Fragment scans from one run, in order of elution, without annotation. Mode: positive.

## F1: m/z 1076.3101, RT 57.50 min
very strong [>50%]: 1041.115
medium [5-20%]: 282.154 283.025 355.015 356.109 357.113 429.099 430.080 431.141 447.140 505.190 506.111 1039.509
weak [<5%]: 281.083

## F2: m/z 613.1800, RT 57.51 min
very strong [>50%]: 356.071 357.068 358.068
strong [20-50%]: 149.045 221.084 222.085 285.010 286.010 287.007 355.070
medium [5-20%]: 223.081 300.062 301.059 403.982

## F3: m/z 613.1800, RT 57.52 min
very strong [>50%]: 356.119 357.101 358.076
strong [20-50%]: 355.105
medium [5-20%]: 221.062 373.121 374.133 580.184 596.129
weak [<5%]: 222.047 281.104 282.080 283.067 372.120

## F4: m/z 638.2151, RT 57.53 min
very strong [>50%]: 519.118 581.342
strong [20-50%]: 283.292 355.132 429.115 582.279 593.090 619.560 620.625 621.326
medium [5-20%]: 305.289 309.347 310.278 525.418

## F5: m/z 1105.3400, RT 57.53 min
very strong [>50%]: 354.957 356.039 357.092 358.114 429.295 431.114 1042.316
strong [20-50%]: 340.965 433.146 449.196 504.041 505.127 521.995 1041.593

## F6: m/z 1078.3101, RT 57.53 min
very strong [>50%]: 187.938 295.355 359.393 769.763 780.126 876.952 930.747 1063.243

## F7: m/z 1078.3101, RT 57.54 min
very strong [>50%]: 1043.285
medium [5-20%]: 355.042 356.147 357.111 358.133 359.074 430.128 431.179 432.143 433.212 505.245 506.166 1042.318

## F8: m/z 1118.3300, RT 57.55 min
very strong [>50%]: 565.107 612.845 630.460 794.696 873.997 955.402 1109.100
strong [20-50%]: 356.314 891.452 1012.714 1083.617 1100.501 1102.227 1103.381

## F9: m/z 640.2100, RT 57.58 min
very strong [>50%]: 355.184 373.069 521.230 622.548 623.252
strong [20-50%]: 283.150 284.249 379.217 385.108 388.250 520.479 579.286 595.806
medium [5-20%]: 357.098

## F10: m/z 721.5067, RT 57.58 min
very strong [>50%]: 184.073
strong [20-50%]: 185.077 186.078
medium [5-20%]: 125.000
weak [<5%]: 187.082

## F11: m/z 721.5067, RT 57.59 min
very strong [>50%]: 184.055
strong [20-50%]: 185.062 186.035
medium [5-20%]: 479.435 580.616
weak [<5%]: 187.045 481.417 597.648

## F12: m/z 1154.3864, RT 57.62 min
very strong [>50%]: 281.087 741.834 818.357 881.819 946.015 987.967 1024.649 1050.705 1091.477
strong [20-50%]: 275.198 603.434 939.595 1126.200 1139.029

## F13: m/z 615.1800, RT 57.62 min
very strong [>50%]: 357.099 358.088 359.075 360.084
strong [20-50%]: 356.068
medium [5-20%]: 284.016 355.117 582.135 598.101
weak [<5%]: 223.042 282.131 283.055 374.177

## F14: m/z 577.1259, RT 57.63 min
very strong [>50%]: 221.053 355.095 415.065
strong [20-50%]: 281.017 489.110 559.569
medium [5-20%]: 264.252 265.264 558.567
weak [<5%]: 239.243 295.169 341.085 517.680 546.663

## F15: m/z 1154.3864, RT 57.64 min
very strong [>50%]: 792.590 992.978 1036.580 1065.240 1094.033 1137.269 1138.388
strong [20-50%]: 355.221 368.322 579.240 852.752 863.181 936.693 1118.632

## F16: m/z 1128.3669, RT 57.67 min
very strong [>50%]: 773.666 1068.328 1102.240 1110.957
strong [20-50%]: 423.446 465.781 525.231 577.312 736.565 768.748 780.952 803.858 815.101 926.742

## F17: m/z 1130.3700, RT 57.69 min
very strong [>50%]: 356.229 399.145 401.085 407.408 510.371 517.484 748.366 821.766 1015.781 1074.080 1113.206
strong [20-50%]: 504.237 595.239 624.688

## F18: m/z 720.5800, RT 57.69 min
very strong [>50%]: 184.073
strong [20-50%]: 185.077
medium [5-20%]: 186.078
weak [<5%]: 125.000

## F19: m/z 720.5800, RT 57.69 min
very strong [>50%]: 184.064
strong [20-50%]: 185.038
medium [5-20%]: 186.009 579.580
weak [<5%]: 479.405 480.370

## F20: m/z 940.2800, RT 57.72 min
very strong [>50%]: 430.336 431.254 891.306 905.194
strong [20-50%]: 355.127 355.992 429.086
medium [5-20%]: 343.048 357.186 372.063 373.131 447.240 897.557 903.958

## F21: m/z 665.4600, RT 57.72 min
very strong [>50%]: 496.269 497.272 553.335
strong [20-50%]: 552.332
medium [5-20%]: 440.208 441.210 495.266 609.398
weak [<5%]: 439.205

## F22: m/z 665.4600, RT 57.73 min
very strong [>50%]: 609.442
strong [20-50%]: 608.463
medium [5-20%]: 552.411 553.408
weak [<5%]: 610.164

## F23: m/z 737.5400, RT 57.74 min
very strong [>50%]: 184.073
strong [20-50%]: 185.077 186.078

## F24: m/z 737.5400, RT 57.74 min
very strong [>50%]: 184.023
strong [20-50%]: 185.025 186.074
medium [5-20%]: 613.663 663.712
weak [<5%]: 187.030 664.471

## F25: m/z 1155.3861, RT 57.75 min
very strong [>50%]: 531.447 657.779 753.581 920.621 1139.870
strong [20-50%]: 520.933 573.555 596.147 735.654 793.853 796.945 935.027 954.679 1024.890

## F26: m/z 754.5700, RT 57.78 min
very strong [>50%]: 392.302 393.329 613.600
strong [20-50%]: 362.295 394.291 736.626
medium [5-20%]: 361.273 363.296 364.283 365.295 366.286 390.334 695.566
weak [<5%]: 391.344

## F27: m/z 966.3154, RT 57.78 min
very strong [>50%]: 429.079
strong [20-50%]: 341.046 355.100 889.273 903.217
medium [5-20%]: 281.047 371.088 445.160 503.146 519.243 651.151 888.472
weak [<5%]: 266.998 884.641

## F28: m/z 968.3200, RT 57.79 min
very strong [>50%]: 355.138 356.152 357.149 429.184 430.193 431.067 891.334
strong [20-50%]: 283.109 371.154 373.123 445.262 503.259 949.904 951.017

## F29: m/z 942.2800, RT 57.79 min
very strong [>50%]: 430.170 893.359
strong [20-50%]: 357.187 429.102 431.106 431.994 503.177 907.245
medium [5-20%]: 355.921 373.099 501.365 655.270 877.037 882.745

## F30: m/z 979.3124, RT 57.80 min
very strong [>50%]: 962.093 963.425
strong [20-50%]: 281.104 429.290 503.248 834.754 944.054
medium [5-20%]: 283.341 359.093 551.030 651.101 705.612 808.872 944.680

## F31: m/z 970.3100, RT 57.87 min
very strong [>50%]: 429.227 447.271 893.192
strong [20-50%]: 357.097 431.215 432.114 433.160 581.097 655.262 728.974 808.607 906.410 907.368 952.962

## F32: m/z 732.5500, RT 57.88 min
very strong [>50%]: 184.032
strong [20-50%]: 591.592
medium [5-20%]: 634.571
weak [<5%]: 633.659

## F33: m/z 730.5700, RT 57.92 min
very strong [>50%]: 589.621
strong [20-50%]: 390.289 391.318 392.297
medium [5-20%]: 339.313 340.314 341.303 364.257 365.325 366.323 393.327 394.320 712.662
weak [<5%]: 367.399

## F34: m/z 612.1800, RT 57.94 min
very strong [>50%]: 355.070 357.068
strong [20-50%]: 221.084 356.071
medium [5-20%]: 149.045 223.081 239.095 281.051 285.009 287.007 299.062 301.059 402.983 417.035

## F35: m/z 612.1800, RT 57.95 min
very strong [>50%]: 355.049 357.064
strong [20-50%]: 356.068
medium [5-20%]: 373.138 579.233 595.004
weak [<5%]: 221.115 281.052 283.047

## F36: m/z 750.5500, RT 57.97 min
very strong [>50%]: 184.073
strong [20-50%]: 164.008 185.077 707.499
medium [5-20%]: 120.966 186.078 587.540 609.522

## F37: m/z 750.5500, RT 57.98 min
very strong [>50%]: 707.562
strong [20-50%]: 184.046 364.299 390.298
medium [5-20%]: 185.022 361.308 387.317 412.372 609.602 626.681 627.602 732.608
weak [<5%]: 365.309 386.261

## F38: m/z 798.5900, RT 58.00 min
very strong [>50%]: 184.073
strong [20-50%]: 657.513 755.499
medium [5-20%]: 120.966 164.008 185.077 487.222
weak [<5%]: 186.078 307.300 657.595

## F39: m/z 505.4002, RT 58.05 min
very strong [>50%]: 487.469
strong [20-50%]: 281.067 283.102 417.090 460.323
medium [5-20%]: 282.152 375.325 415.096 445.465 446.367 447.340 459.485 469.429 489.207

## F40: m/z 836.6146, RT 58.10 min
very strong [>50%]: 184.039 651.600 776.622
strong [20-50%]: 777.615
medium [5-20%]: 652.600 775.654 778.640
weak [<5%]: 355.082 447.191 653.656

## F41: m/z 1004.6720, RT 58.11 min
very strong [>50%]: 948.625
strong [20-50%]: 219.069 550.347 786.538
medium [5-20%]: 384.224 494.335 568.346 674.580 696.399 752.560 820.581 834.666 836.621 986.859

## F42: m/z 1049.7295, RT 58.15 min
very strong [>50%]: 550.332 1004.766
strong [20-50%]: 767.806 768.672 986.450
medium [5-20%]: 494.305 498.466 892.719 948.772 985.370 1004.117 1005.602 1031.947
weak [<5%]: 1033.071

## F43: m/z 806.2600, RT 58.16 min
very strong [>50%]: 184.073 237.079
strong [20-50%]: 238.080 239.076
medium [5-20%]: 223.064
weak [<5%]: 125.000 163.060 311.098

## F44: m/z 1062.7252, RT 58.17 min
very strong [>50%]: 1044.947
strong [20-50%]: 641.665 982.219
medium [5-20%]: 621.618 702.666 762.846 793.886 880.526 900.762 912.882 999.797 1002.138 1003.947 1045.831

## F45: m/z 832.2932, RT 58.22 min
very strong [>50%]: 146.982 184.073
strong [20-50%]: 649.515
medium [5-20%]: 149.045 285.009 299.061 341.305 648.564
weak [<5%]: 91.054 95.086 109.101 185.076 221.084 355.074

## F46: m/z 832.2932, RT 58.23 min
very strong [>50%]: 773.585
medium [5-20%]: 355.099 647.646 649.586 772.678 814.714
weak [<5%]: 184.013 755.291 813.798

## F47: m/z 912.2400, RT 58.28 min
very strong [>50%]: 355.069 356.071 357.068
strong [20-50%]: 223.064 281.052 285.010 286.009 287.006 299.061 301.059 343.016 358.069 359.032 361.026

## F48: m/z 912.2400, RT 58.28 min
very strong [>50%]: 343.011 355.061 357.068 371.160 372.172 373.100 431.094 446.119 447.134
strong [20-50%]: 281.078 356.155 374.116 448.157 449.115

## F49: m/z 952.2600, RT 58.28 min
very strong [>50%]: 893.841
strong [20-50%]: 934.743
medium [5-20%]: 355.171 429.085 499.519 537.368 552.465 594.770 681.267 711.066 756.401 769.815 916.948 933.805

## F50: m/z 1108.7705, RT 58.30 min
very strong [>50%]: 1090.949
strong [20-50%]: 604.679
medium [5-20%]: 622.717 766.720 928.895 946.817 1090.240
weak [<5%]: 264.266 586.597 946.172 1026.519 1091.745

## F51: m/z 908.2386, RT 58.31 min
very strong [>50%]: 355.070
strong [20-50%]: 281.051 285.010 299.062 341.018 359.029
medium [5-20%]: 149.045 223.063 225.043 266.999 429.089
weak [<5%]: 371.103

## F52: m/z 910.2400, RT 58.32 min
very strong [>50%]: 355.070 357.067
strong [20-50%]: 223.063 281.051 285.009 299.062 341.018 356.071 359.028 361.026
medium [5-20%]: 149.045 286.010 287.005 360.028

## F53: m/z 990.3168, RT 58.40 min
very strong [>50%]: 972.805
strong [20-50%]: 348.169 369.964 382.177 411.298 724.790 725.610 809.688 820.555 887.802 901.747 930.061 931.951 971.277

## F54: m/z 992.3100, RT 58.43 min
very strong [>50%]: 655.665 711.003 817.085 851.963 871.410 973.889 975.265 975.962
strong [20-50%]: 695.646 778.916 781.768 839.453 907.457 910.869

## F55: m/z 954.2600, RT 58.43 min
very strong [>50%]: 612.672 630.673 894.890 895.836
strong [20-50%]: 770.972 818.673 935.963 936.771
medium [5-20%]: 293.272 382.257 490.406 814.799 893.826 907.730

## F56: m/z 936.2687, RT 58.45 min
very strong [>50%]: 445.206
strong [20-50%]: 355.151 371.121 519.342 917.773
medium [5-20%]: 267.080 269.154 281.062 341.092 429.194 651.121 661.741 876.603 918.835

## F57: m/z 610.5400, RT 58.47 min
very strong [>50%]: 355.070
strong [20-50%]: 221.084
medium [5-20%]: 149.045 239.095 281.051 285.010 299.062 400.985 415.037
weak [<5%]: 283.263 344.977 418.996

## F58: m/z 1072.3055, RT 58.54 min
very strong [>50%]: 1038.318
strong [20-50%]: 355.047 356.087 429.101 430.143 446.140 503.139 1037.141 1054.989 1055.976
medium [5-20%]: 267.149 341.081 371.145 1012.556

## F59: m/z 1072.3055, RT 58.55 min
very strong [>50%]: 1037.299
strong [20-50%]: 355.160 371.167 503.168 1054.114
medium [5-20%]: 341.063 429.110 519.201 577.257 763.304 1012.970 1028.043 1036.004 1055.028

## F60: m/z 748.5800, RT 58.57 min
very strong [>50%]: 183.994 607.552
medium [5-20%]: 184.985 364.221 605.599 606.613 624.578
weak [<5%]: 385.250 730.613

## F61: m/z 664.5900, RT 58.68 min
very strong [>50%]: 608.414
medium [5-20%]: 552.371 607.460
weak [<5%]: 551.375 609.167 629.583

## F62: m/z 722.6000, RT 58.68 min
very strong [>50%]: 184.073
strong [20-50%]: 185.077
medium [5-20%]: 186.078 598.553

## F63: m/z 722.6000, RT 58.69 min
very strong [>50%]: 184.032 598.617
strong [20-50%]: 185.030
medium [5-20%]: 186.032 722.603

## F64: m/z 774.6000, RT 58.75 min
very strong [>50%]: 184.027 633.596 731.568
strong [20-50%]: 237.024 650.638
medium [5-20%]: 311.074 355.078 371.073 390.264 414.267 651.597 774.598
weak [<5%]: 385.218 756.474

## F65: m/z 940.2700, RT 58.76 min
very strong [>50%]: 431.168 447.064 880.764 883.089 921.863 922.900
strong [20-50%]: 342.942 432.208 433.161 448.199 522.131 627.599 843.558 879.867

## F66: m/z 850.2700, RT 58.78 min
very strong [>50%]: 355.146 357.023 371.099 372.143 373.096 431.130 445.061 446.111 447.138 790.597 791.565
strong [20-50%]: 183.990 356.071 832.667

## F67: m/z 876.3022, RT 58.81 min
very strong [>50%]: 815.702 816.606 817.548 857.666 858.724
strong [20-50%]: 355.053 371.025 445.113 519.111 577.307 578.458
medium [5-20%]: 429.096 791.741 798.533

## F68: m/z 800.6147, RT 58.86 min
very strong [>50%]: 183.969 757.568
strong [20-50%]: 659.622
medium [5-20%]: 414.276 677.615 741.541 756.649 758.413
weak [<5%]: 507.288 657.632 658.613 740.660 782.780

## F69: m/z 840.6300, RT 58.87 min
very strong [>50%]: 184.003 655.602
medium [5-20%]: 184.988 781.620
weak [<5%]: 185.930 654.924 782.698

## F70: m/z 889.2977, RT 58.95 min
very strong [>50%]: 184.028 807.714 829.643
strong [20-50%]: 704.682 801.663 802.796 828.456 870.859 871.838
medium [5-20%]: 262.114 703.714 742.631 843.794 872.626

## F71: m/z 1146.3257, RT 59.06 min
very strong [>50%]: 1112.287
strong [20-50%]: 355.064 429.132
medium [5-20%]: 267.039 281.092 341.002 356.071 371.114 430.138 445.151 503.231 1111.211
weak [<5%]: 342.125 504.147

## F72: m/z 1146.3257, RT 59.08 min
very strong [>50%]: 429.096 1111.347
strong [20-50%]: 355.074 503.076 1110.661
medium [5-20%]: 266.961 281.008 340.988 371.082 445.075 577.000
weak [<5%]: 325.115 651.194 1095.399

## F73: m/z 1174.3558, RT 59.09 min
very strong [>50%]: 355.011 429.022 430.085
strong [20-50%]: 281.001 340.960 355.972 503.097 1111.670 1112.352
medium [5-20%]: 266.806 371.147 445.154 446.154 504.165

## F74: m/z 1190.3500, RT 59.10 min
very strong [>50%]: 1132.783 1172.074
strong [20-50%]: 563.209 820.943 838.152 851.766 876.704 1130.268 1147.230
medium [5-20%]: 430.387 783.637 875.893 1109.317 1172.894

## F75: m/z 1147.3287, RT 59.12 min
very strong [>50%]: 1114.345
strong [20-50%]: 430.224 1113.611
medium [5-20%]: 281.098 341.116 342.083 355.152 356.114 357.189 429.168 431.091 432.048 504.063 1112.805

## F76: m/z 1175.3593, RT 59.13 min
very strong [>50%]: 355.074 429.076 430.169 431.162 1114.252
strong [20-50%]: 267.030 341.071 343.102 356.097 357.057 371.016 447.032 503.196 504.086

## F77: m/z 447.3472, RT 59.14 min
very strong [>50%]: 141.083 289.109
strong [20-50%]: 307.165
medium [5-20%]: 85.102 99.068 148.953 431.061
weak [<5%]: 288.019

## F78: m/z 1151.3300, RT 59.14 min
very strong [>50%]: 1116.156
medium [5-20%]: 355.146 356.130 357.104 358.035 429.170 430.151 431.090 432.112 505.171 506.223
weak [<5%]: 281.079 433.111 1114.427

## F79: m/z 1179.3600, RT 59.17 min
very strong [>50%]: 355.070 357.100 430.119 431.134 432.141 1116.385
strong [20-50%]: 281.078 341.006 356.045 358.078 429.126 433.173 506.219 1115.314

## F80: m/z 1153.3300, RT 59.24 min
very strong [>50%]: 1152.416 1153.298

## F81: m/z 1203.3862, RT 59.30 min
very strong [>50%]: 581.317 592.319 652.526 711.589 756.821 798.934 869.019 1114.367
strong [20-50%]: 369.328 504.379 710.401 1115.850 1186.779
medium [5-20%]: 774.698

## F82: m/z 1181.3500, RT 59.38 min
very strong [>50%]: 356.213 357.130 430.259 431.097 432.251 433.277 506.177 507.171 1117.425 1118.405
strong [20-50%]: 283.080 344.115 434.255 448.290

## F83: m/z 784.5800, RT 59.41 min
very strong [>50%]: 725.581
medium [5-20%]: 309.320 601.618 724.880
weak [<5%]: 726.374

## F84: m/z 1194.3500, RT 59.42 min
very strong [>50%]: 784.746 1177.280 1178.319 1179.372
strong [20-50%]: 340.982 565.127 728.691 749.189 762.821 766.828 770.722 774.716 1058.546 1176.391

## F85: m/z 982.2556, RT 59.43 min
very strong [>50%]: 280.988 340.990 355.093 371.041 429.164 445.076
strong [20-50%]: 266.973 503.031 519.245
medium [5-20%]: 251.021 296.984 298.878 325.038 430.085

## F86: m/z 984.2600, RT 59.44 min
very strong [>50%]: 281.028 355.054 371.158 445.136 447.185
strong [20-50%]: 266.999 282.112 341.048 357.130 372.133 373.147 429.094 431.140 446.151

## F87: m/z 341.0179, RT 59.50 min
very strong [>50%]: 325.043
strong [20-50%]: 323.231
medium [5-20%]: 137.113 281.074 295.295 322.288 324.285 326.054
weak [<5%]: 123.137 209.129 296.368 299.290

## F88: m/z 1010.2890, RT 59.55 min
very strong [>50%]: 355.066 371.080 445.014 728.895 784.533 991.898 992.856
strong [20-50%]: 429.209 503.250 786.778 934.568 952.367 953.247 975.016

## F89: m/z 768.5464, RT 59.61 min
very strong [>50%]: 627.593
strong [20-50%]: 709.576
medium [5-20%]: 725.574
weak [<5%]: 708.688

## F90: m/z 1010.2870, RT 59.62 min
very strong [>50%]: 956.623
strong [20-50%]: 955.770
medium [5-20%]: 810.896 900.541 957.568 994.060 995.070
weak [<5%]: 340.988 372.087 446.204 968.711

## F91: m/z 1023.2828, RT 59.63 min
very strong [>50%]: 1005.907 1006.893
strong [20-50%]: 580.612 603.468 780.704 817.725 860.593 861.679 875.024 881.229 936.082 963.813 964.692 965.765

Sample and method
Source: Mus musculus
Instrument: LTQ Orbitrap Velos
Sample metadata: method: lipidomics LC-MS/MS positive mode, LTQ Orbitrap Velos; time: 4 days; material: lung
Dataset: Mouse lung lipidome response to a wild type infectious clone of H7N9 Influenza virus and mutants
